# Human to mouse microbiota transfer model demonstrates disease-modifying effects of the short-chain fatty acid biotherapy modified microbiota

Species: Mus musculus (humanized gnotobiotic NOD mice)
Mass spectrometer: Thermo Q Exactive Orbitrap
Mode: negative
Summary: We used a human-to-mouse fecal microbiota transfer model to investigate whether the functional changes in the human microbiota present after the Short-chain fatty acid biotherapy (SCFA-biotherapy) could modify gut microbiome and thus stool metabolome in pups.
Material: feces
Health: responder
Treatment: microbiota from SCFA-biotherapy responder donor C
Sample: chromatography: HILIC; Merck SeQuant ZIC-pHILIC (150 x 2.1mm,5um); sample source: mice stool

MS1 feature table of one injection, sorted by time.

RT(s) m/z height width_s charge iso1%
591 460.1204 4.2e5 10 - -
591 330.1168 4.0e5 29 - -
591 348.0922 3.8e5 18 - -
591 121.0293 3.5e5 45 - -
592 349.1139 8.7e5 18 - -
592 181.0174 7.4e5 13 - -
592 279.0381 6.1e5 13 - -
592 205.0351 3.6e5 25 - -
592 173.0931 3.1e5 24 - -
592 413.1630 3.0e5 8 - -
592 233.0124 5.9e5 15 - -
592 327.0435 3.8e5 11 - -
592 321.0284 3.2e5 14 - -
592 192.0665 3.2e5 21 - -
592 217.0282 3.1e5 14 - -
592 180.0301 2.7e5 9 - -
592 149.0453 2.7e5 16 - -
592 317.0843 2.6e5 27 - -
593 244.0823 2.6e6 54 - -
593 189.0402 1.1e6 25 - -
593 216.0341 5.0e5 15 - -
593 275.1022 4.1e5 32 - -
593 246.0450 4.0e5 33 - -
593 241.0918 3.2e5 21 - -
593 167.0017 3.0e5 15 - -
594 361.1134 1.7e6 24 1 16
594 327.0717 1.3e6 17 1 22
594 240.0539 8.4e5 16 - -
594 356.1469 8.3e5 25 - -
594 265.0443 7.4e5 15 - -
594 249.0072 5.4e5 20 - -
594 147.0450 4.0e5 15 - -
594 194.0455 3.8e5 27 - -
594 247.0278 3.8e5 18 - -
594 210.9915 3.5e5 13 - -
594 230.1140 3.0e5 27 - -
594 342.0814 2.8e5 11 - -
594 143.0711 2.8e5 24 - -
595 292.1037 1.4e6 39 - -
595 279.1091 6.8e5 19 - -
